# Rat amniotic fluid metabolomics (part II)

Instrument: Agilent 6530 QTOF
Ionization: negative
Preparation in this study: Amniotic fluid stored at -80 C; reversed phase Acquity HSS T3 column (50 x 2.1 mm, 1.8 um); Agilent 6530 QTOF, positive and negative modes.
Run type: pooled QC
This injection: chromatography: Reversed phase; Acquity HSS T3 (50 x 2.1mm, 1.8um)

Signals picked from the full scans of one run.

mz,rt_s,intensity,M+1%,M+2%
637.232,1207,2.8e3,-,-
788.470,1207,1.9e3,-,-
663.201,1207,1.5e3,-,-
449.019,1207,3.6e3,-,-
394.050,1207,2.7e3,-,-
798.424,1207,1.8e3,43,-
269.837,1207,1.6e3,-,-
136.892,1207,1.5e3,-,-
337.101,1208,1.1e4,-,-
431.079,1208,4.7e3,-,-
466.257,1208,1.8e3,-,-
193.856,1208,3.4e3,-,-
207.837,1208,2.8e3,-,-
197.808,1208,2.4e3,-,-
153.869,1208,2.1e3,-,-
195.811,1208,2.1e3,-,-
199.805,1208,1.5e3,-,-
740.172,1209,4.9e3,-,-
635.240,1209,4.4e3,-,-
501.994,1209,3.6e3,-,-
742.172,1209,2.7e3,44,-
601.322,1209,1.6e3,-,-
496.009,1209,1.5e3,-,-
155.866,1209,1.5e3,-,-
512.013,1209,5.4e3,28,77
836.472,1209,4.4e3,64,20
707.238,1210,3.2e3,-,-
754.190,1210,2.0e3,56,51
686.238,1210,1.8e3,53,-
407.101,1210,1.1e4,24,-
413.118,1210,4.3e3,-,-
373.134,1210,1.9e3,-,-
454.093,1210,1.9e3,-,-
474.062,1210,1.7e3,-,-
604.326,1211,3.0e3,40,-
472.065,1211,1.9e3,-,-
673.323,1211,3.8e3,42,-
475.090,1211,3.3e3,-,-
905.469,1211,3.0e3,42,18
829.336,1211,1.6e3,49,-
741.315,1211,1.5e3,48,-
823.323,1211,1.5e3,48,-
611.358,1212,6.1e3,36,13
413.121,1212,4.6e3,21,-
672.297,1212,2.8e3,-,-
430.296,1212,1.7e3,41,-
529.209,1212,1.1e4,33,7
407.207,1212,1.9e3,-,-
532.077,1212,1.8e3,-,-
468.111,1212,1.7e3,-,-
379.211,1213,9.6e3,20,-
283.192,1213,6.3e3,-,-
441.179,1213,5.6e3,24,8
440.149,1213,2.6e3,-,-
447.198,1213,2.4e3,-,-
391.284,1213,2.3e3,-,-
412.150,1213,1.5e3,-,-
335.221,1213,2.8e3,-,-
361.238,1213,2.6e3,-,-
516.275,1214,2.2e3,-,-
132.943,1214,1.6e3,-,-
295.191,1215,2.2e3,-,-
367.202,1215,2.0e3,-,-
195.139,1215,5.5e3,14,-
281.138,1216,3.6e3,-,-
350.209,1216,3.9e3,-,-
219.846,1217,1.8e3,-,-
604.325,1219,3.7e3,-,-
503.321,1219,3.2e3,34,-
627.375,1220,9.2e3,40,-
233.862,1220,1.8e3,-,-
377.247,1220,1.5e3,-,-
507.255,1221,2.9e3,-,-
506.265,1221,8.3e3,-,-
646.252,1221,3.4e3,39,-
508.260,1221,3.3e3,32,-
548.232,1222,8.1e3,42,18
578.265,1222,7.2e3,37,12
484.284,1222,6.9e3,32,39
919.603,1222,5.4e3,57,22
584.281,1222,4.8e3,-,-
574.251,1222,1.9e3,-,-
585.292,1222,1.7e3,-,-
568.240,1222,2.3e3,-,-
714.236,1222,1.6e3,41,-
279.867,1223,1.7e3,-,-
495.265,1223,1.5e3,-,-
335.222,1224,5.1e3,26,-
134.892,1224,3.2e3,-,-
528.178,1224,4.5e3,37,11
395.201,1225,2.5e3,23,-
405.229,1225,4.4e3,24,-
608.343,1225,3.7e3,41,-
215.870,1226,1.5e3,-,-
443.258,1226,4.4e3,31,45
241.180,1226,2.4e3,-,-
453.286,1227,6.9e3,32,-
475.268,1227,3.4e3,26,-
465.238,1227,1.5e3,-,-
604.325,1227,7.2e3,37,12
605.327,1227,2.4e3,35,-
359.223,1229,2.0e3,-,-
347.199,1229,5.3e3,22,39
243.196,1229,2.7e3,-,-
295.191,1229,2.0e3,-,-
180.973,1230,2.8e3,-,-
549.268,1230,2.1e3,-,-
628.326,1230,1.5e3,35,-
503.322,1230,2.1e3,34,-
201.889,1231,1.5e3,-,-
516.278,1232,2.4e3,37,-
280.622,1232,1.9e3,-,-
239.083,1232,1.6e3,-,-
335.222,1233,4.3e3,29,-
459.273,1233,3.8e3,27,-
427.261,1233,2.2e3,30,38
377.268,1234,1.7e3,-,-
102.955,1235,3.3e3,-,-
293.180,1235,1.5e3,-,-
625.359,1237,4.4e3,41,15
293.184,1237,1.7e3,-,-
345.137,1238,1.5e3,-,-
369.213,1239,1.5e3,-,-
280.620,1239,1.7e3,-,-
304.914,1240,2.6e3,-,-
361.235,1240,1.8e3,-,-
140.986,1241,2.8e3,-,-
363.252,1241,1.6e3,-,-
589.300,1241,2.3e3,-,-
604.325,1242,4.7e3,56,-
606.339,1243,4.5e3,34,10
584.288,1243,2.5e3,37,-
646.253,1243,1.7e3,41,-
516.294,1244,9.8e3,33,10
506.265,1244,3.4e3,32,32
548.232,1244,2.8e3,52,21
897.622,1244,1.6e3,67,-
578.267,1244,3.5e3,-,-
215.870,1244,1.7e3,-,-
479.303,1245,2.1e3,27,-
132.942,1245,1.8e3,-,-
315.254,1245,2.9e3,30,-
285.206,1245,2.4e3,22,-
611.379,1247,3.1e3,42,-
309.204,1247,1.6e3,-,-
225.066,1248,2.7e3,-,-
310.930,1248,2.5e3,-,-
219.848,1248,1.6e3,-,-
620.337,1249,1.9e3,45,21
503.322,1249,1.8e3,34,-
166.924,1249,1.8e3,-,-
221.946,1250,2.5e3,-,-
445.295,1250,2.1e3,39,-
431.317,1251,4.9e3,29,-
607.340,1252,1.8e3,41,-
606.341,1252,3.7e3,55,19
337.237,1253,1.9e3,-,-
309.195,1253,1.6e3,-,-
335.222,1255,2.2e3,-,-
248.962,1256,1.9e3,-,-
164.927,1257,4.8e3,-,-
519.317,1257,4.1e3,33,-
363.252,1257,1.7e3,-,-
578.311,1257,1.5e3,34,-
376.226,1259,1.1e4,-,-
361.203,1259,2.8e3,22,-
288.619,1259,1.5e3,-,-
473.277,1260,2.6e3,33,-
331.190,1260,1.8e3,-,-
232.915,1261,1.8e3,-,-
378.918,1261,1.6e3,-,-
345.242,1261,1.6e3,-,-
415.270,1262,3.3e3,31,-
405.243,1262,2.6e3,28,-
407.248,1262,1.5e3,-,-
297.208,1262,1.8e3,-,-
315.253,1264,5.2e3,19,-
146.930,1264,1.6e3,-,-
250.145,1266,8.3e3,18,-
242.943,1266,6.1e3,-,-
625.360,1266,1.6e3,-,-
297.206,1266,2.6e3,-,-
372.901,1267,1.5e3,-,-
269.212,1267,4.1e3,23,-
395.202,1267,2.5e3,-,-
385.201,1267,1.7e3,-,-
405.234,1268,2.7e3,28,-
584.357,1271,5.7e3,31,7
132.941,1271,1.9e3,-,-
307.187,1271,1.6e3,-,-
637.345,1271,1.5e3,41,-
351.231,1271,5.1e3,22,39
383.242,1271,5.0e3,23,-
333.207,1271,4.4e3,22,-
445.217,1271,1.8e3,27,-
377.247,1272,2.6e3,-,-
373.213,1272,1.8e3,-,-
293.212,1272,7.7e3,23,-
513.272,1272,2.7e3,-,-
377.258,1274,3.2e3,-,-
385.201,1274,2.5e3,-,-
415.318,1274,1.5e3,-,-
389.269,1275,3.8e3,27,-
607.348,1275,2.0e3,-,-
405.232,1276,4.6e3,-,-
395.201,1276,3.8e3,30,43
197.155,1278,4.2e3,-,-
407.248,1278,2.1e3,-,-
580.286,1279,2.5e3,-,-
611.380,1279,2.4e3,-,-
502.271,1279,4.0e3,32,40
129.936,1280,2.9e3,-,-
337.237,1280,2.5e3,31,-
556.332,1280,2.0e3,38,-
146.928,1280,1.8e3,-,-
267.195,1281,6.3e3,-,-
339.217,1281,2.2e3,-,-
658.360,1281,1.9e3,-,-
669.278,1281,1.7e3,39,-
192.928,1281,1.5e3,-,-
455.248,1282,3.6e3,-,-
173.926,1282,3.1e3,-,-
512.272,1283,8.7e3,-,-
315.164,1283,2.3e3,-,-
445.261,1284,4.5e3,33,-
331.193,1284,3.5e3,23,-
513.275,1284,2.8e3,-,-
266.151,1285,2.1e3,-,-
132.940,1285,2.4e3,-,-
389.199,1286,6.9e3,28,-
299.219,1286,3.4e3,-,-
411.181,1286,1.5e3,-,-
385.200,1286,3.0e3,29,-
475.326,1288,5.1e3,34,18
269.212,1289,4.7e3,14,-
581.241,1289,2.7e3,40,-
643.280,1289,1.9e3,-,-
621.327,1289,2.8e3,50,21
424.154,1289,2.5e3,-,-
243.196,1290,9.2e3,17,-
561.161,1290,2.1e3,35,-
440.152,1290,1.9e3,-,-
378.151,1290,7.7e3,-,-
309.207,1290,7.7e3,-,-
431.204,1290,7.0e3,27,-
414.128,1290,5.7e3,-,-
675.415,1290,5.2e3,47,-
681.431,1290,4.3e3,-,-
449.166,1290,3.0e3,40,-
644.375,1290,3.0e3,-,-
379.169,1290,2.8e3,-,-
416.135,1290,2.7e3,-,-
591.463,1290,2.6e3,55,-
743.403,1290,2.5e3,56,-
423.099,1290,2.5e3,-,-
430.123,1290,2.5e3,-,-
925.645,1290,2.4e3,64,-
645.381,1290,2.1e3,-,-
665.384,1290,2.0e3,-,-
417.150,1290,1.6e3,-,-
680.352,1290,1.6e3,-,-
356.192,1290,1.6e3,-,-
931.660,1290,1.5e3,64,-
420.094,1291,6.3e3,41,68
479.337,1291,5.6e3,33,-
493.174,1291,5.1e3,-,-
421.173,1291,2.9e3,-,-
435.147,1291,2.2e3,-,-
335.218,1291,1.9e3,-,-
436.155,1291,1.7e3,-,-
431.310,1291,1.5e3,-,-
499.188,1291,1.8e3,-,-
357.203,1291,1.6e3,-,-
483.145,1291,1.6e3,-,-
659.145,1292,6.5e3,45,-
563.170,1292,2.1e3,45,48
762.527,1293,9.5e3,42,13
527.194,1293,8.3e3,36,25
562.315,1293,6.5e3,35,10
283.109,1293,3.2e3,22,-
515.302,1293,1.8e3,-,-
979.599,1294,5.5e3,54,21
584.230,1294,4.6e3,-,-
642.257,1294,4.2e3,39,-
598.245,1294,3.8e3,33,-
570.257,1294,3.7e3,-,-
914.577,1294,3.1e3,56,-
469.259,1294,2.9e3,31,-
452.280,1294,2.8e3,-,-
505.270,1294,2.3e3,31,-
969.572,1294,1.5e3,-,-
648.275,1294,3.0e3,34,-
710.243,1294,2.0e3,46,-
432.310,1295,7.1e3,-,-
129.937,1295,3.2e3,-,-
432.313,1295,7.0e3,-,-
435.310,1295,4.7e3,26,-
957.970,1295,1.9e3,-,-
474.265,1295,1.7e3,-,-
576.288,1296,2.0e3,-,-
424.250,1296,1.5e3,-,-
858.586,1296,1.8e3,31,-
459.273,1297,6.8e3,30,-
427.262,1297,5.7e3,37,41
521.245,1297,2.9e3,-,-
335.221,1297,2.5e3,-,-
783.578,1297,2.5e3,56,-
475.293,1297,2.1e3,42,-
333.205,1298,1.1e4,20,-
301.218,1298,3.3e3,25,-
395.176,1298,2.3e3,-,-
321.235,1298,7.9e3,16,-
498.264,1298,5.0e3,-,-
402.153,1298,4.8e3,-,-
444.095,1298,3.3e3,36,-
661.444,1298,2.5e3,-,-
334.207,1298,2.3e3,-,-
517.175,1298,2.3e3,-,-
403.162,1298,2.1e3,-,-
440.134,1298,1.6e3,-,-
528.283,1299,4.9e3,32,39
812.544,1299,2.5e3,60,-
455.334,1299,1.9e3,-,-
320.391,1299,1.7e3,-,-
323.222,1299,3.7e3,29,-
611.379,1299,2.7e3,45,-
606.302,1299,2.2e3,-,-
225.064,1299,1.6e3,-,-
659.146,1300,9.2e3,51,18
527.194,1300,7.8e3,43,-
563.171,1300,2.6e3,-,-
304.913,1300,1.6e3,-,-
451.300,1301,2.4e3,-,-
487.327,1302,1.1e4,32,-
247.169,1302,1.5e3,-,-
521.247,1303,3.5e3,30,-
459.273,1303,8.3e3,32,-
379.210,1303,5.9e3,-,-
783.576,1303,3.2e3,61,-
136.892,1303,2.3e3,-,-
443.152,1303,2.2e3,-,-
527.254,1303,1.9e3,-,-
589.232,1303,1.6e3,-,-
552.287,1304,7.6e3,-,-
630.300,1304,3.0e3,36,-
711.519,1304,2.8e3,50,-
908.601,1304,2.5e3,67,-
211.170,1304,2.2e3,-,-
407.262,1304,1.9e3,-,-
634.244,1304,1.7e3,50,-
554.285,1304,2.9e3,-,-
321.234,1305,9.9e3,12,-
357.202,1305,9.7e3,-,-
377.189,1305,8.0e3,-,-
419.154,1305,7.8e3,38,17
836.542,1305,4.9e3,50,29
265.158,1305,3.6e3,-,-
455.208,1305,3.5e3,36,-
661.444,1305,3.5e3,49,-
475.294,1305,3.4e3,26,-
301.218,1305,2.4e3,-,-
467.296,1305,2.0e3,-,-
445.166,1305,1.5e3,-,-
464.150,1305,1.5e3,-,-
576.286,1305,1.1e4,29,36
860.544,1305,8.0e3,81,-
474.263,1305,7.8e3,-,-
299.097,1305,6.1e3,30,-
402.153,1305,4.4e3,-,-
267.158,1305,4.0e3,13,-
473.171,1305,2.6e3,-,-
401.190,1305,2.2e3,-,-
403.169,1305,2.2e3,-,-
325.231,1305,2.0e3,31,-
884.550,1305,1.8e3,-,-
245.175,1305,1.7e3,-,-
685.446,1305,1.7e3,54,-
114.934,1305,1.6e3,-,-
579.277,1305,1.5e3,-,-
791.466,1305,1.5e3,45,-
483.298,1305,1.5e3,-,-
411.216,1306,5.2e3,26,-
654.302,1306,4.1e3,36,-
318.069,1306,3.3e3,-,-
990.570,1306,2.9e3,74,-
658.247,1306,2.6e3,33,-
672.262,1306,1.9e3,-,-
397.121,1306,1.8e3,-,-
328.100,1306,4.3e3,-,-
329.126,1306,4.2e3,-,-
485.235,1306,3.1e3,-,-
407.273,1306,2.2e3,-,-
966.571,1306,2.0e3,62,-
899.520,1306,1.9e3,55,-
517.242,1307,5.9e3,-,-
239.165,1307,3.0e3,-,-
549.181,1307,1.7e3,56,-
556.325,1307,8.8e3,36,-
223.170,1307,2.3e3,-,-
284.224,1308,6.3e3,-,-
